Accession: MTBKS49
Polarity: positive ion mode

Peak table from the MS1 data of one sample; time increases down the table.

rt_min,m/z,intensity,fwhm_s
3.49,810.135,7.2e1,3
3.49,779.205,5.3e1,2
3.49,861.146,5.0e1,4
3.52,182.966,5.5e1,3
3.53,207.064,1.1e2,4
3.53,147.045,8.5e1,3
3.53,821.150,5.9e1,3
3.53,295.127,5.5e1,3
3.54,353.135,1.4e2,3
3.54,633.149,1.3e2,3
3.54,967.196,1.3e2,3
3.54,751.134,1.2e2,4
3.54,349.087,8.8e1,4
3.54,747.119,8.2e1,3
3.54,736.049,7.7e1,5
3.54,1349.219,7.1e1,3
3.54,994.184,6.0e1,3
3.54,741.054,5.2e1,5
3.54,849.118,4.6e1,3
3.54,724.115,4.6e1,3
3.54,129.054,4.1e1,7
3.54,903.289,3.8e1,4
3.54,1129.179,1.6e2,3
3.54,1274.234,1.5e2,4
3.54,649.122,1.4e2,3
3.54,1128.177,1.4e2,3
3.54,726.120,1.3e2,5
3.54,1831.489,1.2e2,2
3.54,983.119,1.0e2,3
3.54,1423.302,1.0e2,3
3.54,982.114,8.6e1,3
3.54,1277.732,8.4e1,4
3.54,615.635,8.3e1,2
3.54,580.057,7.9e1,2
3.54,323.108,7.2e1,4
3.54,1425.318,6.3e1,3
3.54,301.033,6.1e1,3
3.54,1276.740,5.8e1,3
3.54,147.934,5.6e1,7
3.54,1271.239,5.5e1,3
